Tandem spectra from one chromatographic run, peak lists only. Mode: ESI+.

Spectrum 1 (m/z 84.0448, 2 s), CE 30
        mz       Int.
   84.0447       1000
   56.0503        205
   55.0553         27
   71.9525         12
   56.9660         10

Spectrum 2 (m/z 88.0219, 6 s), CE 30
        mz       Int.
   70.0657       1000
   72.9988         82
   56.0502         43
   69.0707         34
   58.0659         21

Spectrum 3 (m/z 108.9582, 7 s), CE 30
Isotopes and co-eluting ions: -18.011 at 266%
        mz       Int.
   67.0553       1000
   81.0707        689
   80.0503        434
   51.0358        188

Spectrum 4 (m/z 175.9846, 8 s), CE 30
        mz       Int.
   88.0222       1000
  130.0326        910
  114.9571        215
  117.9800        184
  115.9643        112
  116.9718         88
  132.9668         80
  131.0363         57
  161.9689         48
  143.9591         35
   89.0256         34
   95.0169         32
  161.0095         31
   62.9903         29
   86.0062         28
  133.9749         22
   74.9384         22
   90.0175         19

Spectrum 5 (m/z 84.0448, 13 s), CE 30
        mz       Int.
   84.0447       1000
   56.0503        207
   55.0552         18
   56.9656         10
   71.9525          6
   50.9836          5

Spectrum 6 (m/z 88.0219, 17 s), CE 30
        mz       Int.
   70.0657       1000
   72.9988         91
   69.0708         42
   56.0503         37
   58.0659         30
   60.0452         28
   68.0504         26

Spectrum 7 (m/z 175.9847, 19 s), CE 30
        mz       Int.
   88.0223       1000
  130.0326        901
  114.9559        242
  117.9801        225
  115.9645        131
  116.9717         96
  132.9673         92
  131.0359         60
  143.9592         55
  161.9695         52
   89.0256         45
   74.9385         41
  161.0091         37
  133.9749         34
   95.0160         31
   62.9903         29
  128.9510         21
   77.0064         19

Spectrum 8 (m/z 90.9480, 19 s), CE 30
        mz       Int.
   72.0818       1000
   72.9379        539
   55.9354        136
   60.0456        104
   71.9299        100
   65.9143         56

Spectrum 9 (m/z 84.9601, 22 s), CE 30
        mz       Int.
   56.0503       1000
   84.9605        394
   71.9526        133
   57.0345         81
   68.0254         47
   67.0552         42
   55.0552         41
   82.9212         35

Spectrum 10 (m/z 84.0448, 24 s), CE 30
        mz       Int.
   84.0447       1000
   56.0503        202
   55.0552         25
   56.9656         13
   71.9525          8

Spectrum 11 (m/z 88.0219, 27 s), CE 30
        mz       Int.
   70.0657       1000
   72.9988         96
   56.0502         32
   69.0707         29
   68.0504         25

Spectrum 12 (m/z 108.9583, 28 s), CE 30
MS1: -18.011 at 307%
        mz       Int.
   67.0552       1000
   80.0503        875
   81.0707        747
   72.0974        290

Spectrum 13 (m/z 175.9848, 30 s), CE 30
        mz       Int.
   88.0222       1000
  130.0327        864
  114.9571        179
  117.9801        176
  115.9643         96
  116.9718         72
  132.9674         70
  131.0360         50
  161.0091         44
  143.9590         42
  161.9691         42
   89.0256         34
  133.9749         27
   86.0062         23
   62.9903         23
   95.0160         22
   74.9384         17
   57.0709         17

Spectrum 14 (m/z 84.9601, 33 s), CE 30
        mz       Int.
   56.0503       1000
   84.9605        469
   71.9524        143
   56.9656        103
   67.0552         70
   68.0254         58

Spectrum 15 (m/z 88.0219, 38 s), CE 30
        mz       Int.
   70.0657       1000
   72.9987         84
   69.0708         45
   56.0504         39
   58.0659         24

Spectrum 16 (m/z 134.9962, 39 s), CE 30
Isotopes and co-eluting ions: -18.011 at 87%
        mz       Int.
  107.0490       1000
   55.9354        672
   84.9605        613
  104.9481        448
   72.0214        353
   91.9409        268
   91.0552        265
   58.9432        244
  120.9445        228
   90.9482        228
   98.0617        191
   90.0176        184
   98.9220        184

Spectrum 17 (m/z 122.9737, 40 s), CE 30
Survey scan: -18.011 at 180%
        mz       Int.
   95.0495       1000
   80.0503        838
   90.9037        600
   96.0450        530
   79.0550        384
   81.0707        344
   67.0547        277

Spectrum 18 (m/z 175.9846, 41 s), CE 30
        mz       Int.
   88.0222       1000
  130.0325        850
  117.9799        190
  114.9570        184
  115.9643        132
  132.9673         81
  116.9718         81
  131.0361         59
  161.9702         51
   89.0254         37
  161.0082         35
  143.9593         35
   95.0163         31
   62.9903         29
  133.9749         26
  137.0630         24
   74.9384         24
   57.0709         22

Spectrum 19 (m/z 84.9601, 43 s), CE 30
        mz       Int.
   56.0503       1000
   84.9605        427
   71.9525        136
   57.0341         65
   58.9904         35
   67.0552         35
   68.0254         33
   51.9505         29
   53.0032         29

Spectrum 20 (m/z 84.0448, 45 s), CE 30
        mz       Int.
   84.0447       1000
   56.0503        208
   55.0552         22
   71.9525         13
   56.9656         10
   72.8789          6

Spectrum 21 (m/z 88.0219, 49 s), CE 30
        mz       Int.
   70.0662       1000
   72.9988         85
   69.0707         32
   56.0506         30
   68.0504         22

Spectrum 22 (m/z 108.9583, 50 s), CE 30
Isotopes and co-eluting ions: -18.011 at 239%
        mz       Int.
   67.0552       1000
   80.0503        715
   81.0707        529
   53.0394        408
   76.9782        298

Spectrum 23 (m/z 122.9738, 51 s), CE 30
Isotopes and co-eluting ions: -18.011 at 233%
        mz       Int.
   95.0494       1000
   80.0503        662
   96.0450        502
   90.9037        410
   81.0707        360
   79.0550        348

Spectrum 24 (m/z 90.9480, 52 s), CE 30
        mz       Int.
   72.0818       1000
   72.9380        802
   60.0452        178
   55.9354        113

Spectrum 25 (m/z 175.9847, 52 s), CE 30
        mz       Int.
   88.0222       1000
  130.0325        849
  114.9571        201
  117.9801        155
  115.9643        114
  132.9674         78
  116.9717         74
  131.0362         57
  143.9589         40
  161.9708         36
   89.0254         32
  161.0095         27
   74.9384         26
   90.0175         22
   95.0160         21
  103.9398         20
  133.9749         20
   77.0064         18

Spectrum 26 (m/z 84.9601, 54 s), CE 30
        mz       Int.
   56.0503       1000
   84.9605        421
   71.9525        145
   56.9656        109
   71.0738         86
   67.0552         43
   70.0657         39
   68.0249         33
   79.9322         28

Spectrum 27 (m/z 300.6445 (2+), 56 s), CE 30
        mz       Int.
  263.1463       1000
  176.0915        610
  425.2003        573
   86.0607        426
  407.1908        397
   74.0609        249
  158.0813        134
  246.1206        121
  110.0599        104
  264.1494        101
   98.0607         96
  426.2003         96
  221.1236         88
  408.1940         77
  140.0701         66
   57.0710         53
   85.0288         52
   71.0863         51

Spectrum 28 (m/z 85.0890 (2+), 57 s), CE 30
        mz       Int.
   71.0738       1000
   57.0583        781
   56.0503        433
   70.0657        420
  112.1119        296
   55.0552        159
   71.5754        104
   58.0660         85
   71.9525         59
   57.5598         57
   72.0818         39
   71.3159         38
   98.0967         33
   67.0547         33
  113.1162         20
   83.0862         20
  112.2866         14
   50.8527         14

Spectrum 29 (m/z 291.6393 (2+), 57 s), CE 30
        mz       Int.
  407.1904       1000
  263.1458        681
  176.0913        457
   86.0605        377
   74.0607        239
  256.1347        162
  408.1903        149
  246.1197        134
  158.0811        133
  390.1638        119
   98.0604        112
  365.1679         97
  110.0609         89
   85.0289         63
  221.1236         63
  140.0702         62
   71.0488         55
   70.0657         42

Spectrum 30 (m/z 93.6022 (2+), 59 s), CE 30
        mz       Int.
   71.0738       1000
   57.0582        505
  112.1119        301
   72.0817        278
   58.0659        208
   84.0813        168
   85.0891        133
   70.0662         93
   71.5754         72
   57.5598         30
   56.0503         25
   55.0551         23
  113.1161         21
   85.5908         12
  129.1386         12
   73.0846         11

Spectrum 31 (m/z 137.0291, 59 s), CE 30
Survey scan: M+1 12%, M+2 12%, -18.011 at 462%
        mz       Int.
   71.0738       1000
   84.0813        891
   72.0818        862
  112.1119        767
  119.0188        700
   58.0660        699
   70.0662        630
  105.0032        579
  129.1373        394
   91.0544        345
   83.0446        327

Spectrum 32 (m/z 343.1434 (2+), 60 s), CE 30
        mz       Int.
  263.1463       1000
  214.1391        517
  176.0916        471
   86.0607        256
   74.0608        181
  510.1979        159
  158.0814        122
  291.1423         87
  321.1502         78
  264.1480         73
   98.0604         70
  110.0595         68
  246.1206         54
  140.0702         50
  221.1236         46
  466.2073         44
  305.1058         37
  307.1071         37

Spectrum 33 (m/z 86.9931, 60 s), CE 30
        mz       Int.
   86.9935       1000
   68.9832        909
   70.0656        231
   72.9988         33
   58.0660         28

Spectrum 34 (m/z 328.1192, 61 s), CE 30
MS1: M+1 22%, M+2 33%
        mz       Int.
  214.1393       1000
   98.9846        182
  215.1416        112
  218.9843         44
  232.9278         31
  300.9038         26
  174.9931         15
  250.9400         14
  282.8932         13
  200.9740         11

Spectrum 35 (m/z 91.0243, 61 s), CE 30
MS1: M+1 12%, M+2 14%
        mz       Int.
   73.0846       1000
   72.0818        666
   72.9379        194
   70.9983         86
   70.0657         70
   55.9354         64
   74.9951         60
   89.0087         58
   77.0089         47
   60.9123         44
   58.9986         44

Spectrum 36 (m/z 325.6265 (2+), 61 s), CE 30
        mz       Int.
  263.1457       1000
  371.1521        621
   74.0608        511
  176.0913        489
  303.1285        371
  179.5869        307
  185.0712        203
   98.0608        191
  206.0764        179
  158.0815        172
  140.0718        163
  173.0726        161
  195.0860        161
  182.0661        155
  192.0819        143
  186.0807        143
  215.0817        141
  333.1508        139

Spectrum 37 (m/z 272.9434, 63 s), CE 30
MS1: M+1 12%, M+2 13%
        mz       Int.
   90.9777       1000
  204.9580         31
  258.9258         11

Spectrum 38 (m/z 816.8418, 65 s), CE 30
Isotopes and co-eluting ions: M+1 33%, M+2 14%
        mz       Int.
  226.9527       1000
  272.9462        564
  158.9636        325
   90.9769        312
  340.9323        117
  273.9452         71
  204.9556         47
  408.9180         40
  362.9274         23
  227.9543         20
  341.9332         13
  242.9245         13

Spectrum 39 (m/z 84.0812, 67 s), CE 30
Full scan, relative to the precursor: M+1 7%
        mz       Int.
   84.0813       1000
   55.0552         53
   56.0503         32
   82.0656         16

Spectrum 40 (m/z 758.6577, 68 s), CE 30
        mz       Int.
   80.9484       1000
   96.9223        392
  302.8291        359
   82.9456        345
  362.7853        216
  466.7550        210
  304.8280        209
  360.7885        193
  478.7035        180
   98.9191        177
  420.7453        172
  112.8962        153
  524.7081        142
  526.7073        130
  254.8230        124
  528.7600        124
  550.7303        105
  468.7462        104

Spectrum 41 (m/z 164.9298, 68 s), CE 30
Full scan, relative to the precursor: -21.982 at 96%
        mz       Int.
  164.9300       1000
   62.9828         85

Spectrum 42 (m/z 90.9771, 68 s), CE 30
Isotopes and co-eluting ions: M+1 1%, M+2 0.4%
        mz       Int.
   73.0852       1000
   56.3455        927
   72.8264        920
   58.3444        875
   80.7443        845

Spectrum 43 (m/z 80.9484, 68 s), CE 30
        mz       Int.
   80.9483       1000
   71.4309         30
   64.1780         17
   66.7909         16
   72.7898         16

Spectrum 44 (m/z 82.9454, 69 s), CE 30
        mz       Int.
   82.9456       1000
   79.6355         18
   72.8252         17
   66.2874         12

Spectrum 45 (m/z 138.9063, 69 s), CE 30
        mz       Int.
   80.9483       1000
   71.3302         36
  120.4954         27
   96.0513         25
  101.9283         25
  121.4469         24
   73.1641         24

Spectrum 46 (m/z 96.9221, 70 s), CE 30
        mz       Int.
   96.9222       1000
   71.2554         73

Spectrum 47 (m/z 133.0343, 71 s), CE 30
        mz       Int.
   86.9935       1000
   74.6281        698
   98.4608        692
   81.0092        655
   61.7735        655
  106.2231        640

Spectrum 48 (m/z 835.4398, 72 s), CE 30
        mz       Int.
   80.9483       1000
   96.9222        798
  191.0403        512
  112.8961        421
   98.9190        300
   82.9455        291
  114.8940        179
  302.8278        176
  360.7857        100
  304.8270         99
  504.7209         96
  478.7010         94
  271.9638         90
  254.8228         81
  420.7437         76
  446.7698         75
  318.8040         73
  256.8212         73

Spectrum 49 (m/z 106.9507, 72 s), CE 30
        mz       Int.
   60.0452       1000
   88.0762        876
   70.0663        715

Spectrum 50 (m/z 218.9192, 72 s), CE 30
        mz       Int.
   82.9456       1000
   90.9769        297
   80.9483         66
  180.9043         32
  159.0511         24
   98.9192         19
  144.1017         13
  182.9031         13
  177.0619         12

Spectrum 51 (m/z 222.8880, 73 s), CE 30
        mz       Int.
  164.9300       1000
  164.0294         48
   96.9223         43

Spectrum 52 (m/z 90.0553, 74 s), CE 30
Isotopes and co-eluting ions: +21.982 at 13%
        mz       Int.
   72.0817       1000
   90.0556        753
   69.9751        201
   61.0293         44
   57.8993         43

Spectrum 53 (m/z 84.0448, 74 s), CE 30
        mz       Int.
   84.0447       1000
   56.0503        353
   57.0341         20
   55.0552          8

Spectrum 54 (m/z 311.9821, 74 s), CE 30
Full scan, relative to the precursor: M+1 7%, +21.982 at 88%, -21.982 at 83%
        mz       Int.
  164.9299       1000
  191.0406        203
  214.0054        178
  192.0237         76
   80.9488         69

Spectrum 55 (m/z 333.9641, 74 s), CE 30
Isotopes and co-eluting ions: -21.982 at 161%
        mz       Int.
  214.0054       1000
  164.9299        677
  333.9651         59
  315.9557         53
  142.9485         50
  215.0097         38
  180.9040         32
  186.9114         25
  235.9581         12

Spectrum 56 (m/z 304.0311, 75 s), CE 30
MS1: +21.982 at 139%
        mz       Int.
  206.0539       1000
  146.9825        482
  186.9119         78
   86.0972         51
  246.8694         38
  244.8694         33
  207.0579         30
  286.0885         25
  184.0582         24
  164.9298         24
  142.9488         23
  202.8842         22
  204.9225         19
  164.0296         13
  220.8961         11
   80.9483         11

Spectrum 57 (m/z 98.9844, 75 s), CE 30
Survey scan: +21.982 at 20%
        mz       Int.
   98.9845       1000
   80.9745         30

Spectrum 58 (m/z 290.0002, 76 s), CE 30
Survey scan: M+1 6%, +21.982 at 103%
        mz       Int.
  192.0238       1000
  142.9487        692
  169.9852        212
  191.0407        207
  174.0135        112
  174.9974         63
  124.9376         49
   62.9828         47
  164.0298         30
  164.9305         26
  193.0270         26
  208.0603         19
  229.9825         18
  186.9116         18
  130.0495         13
  225.0869         12
   97.0292         12

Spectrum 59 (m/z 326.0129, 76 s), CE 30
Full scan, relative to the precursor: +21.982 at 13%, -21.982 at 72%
        mz       Int.
  206.0567       1000
  146.9825        415
  164.0296        129
  142.9487         87
   98.9846         65
  168.9642         52
  164.9297         48
  228.0366         43
  104.1079         42
   86.0972         37
  180.9038         33
  207.0590         31
  144.9521         28
   80.9484         22
  236.0516         17
  120.0039         16
   82.9456         12

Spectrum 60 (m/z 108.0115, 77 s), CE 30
        mz       Int.
   80.0503       1000
   81.0341        663
   53.0394        387
   79.0550        364

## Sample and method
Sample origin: Homo sapiens
Instrument: Agilent 6545 QTOF
Sample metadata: genotype: KDM2B knockdown (shKDM2B); extract: 80% methanol; material: breast cancer cells; strain: MDA-MB-231; chromatography: Reversed phase; Agilent InfityLab Poroshell 120 SB-C18 (100 x 2.1mm, 2.7um)
Study: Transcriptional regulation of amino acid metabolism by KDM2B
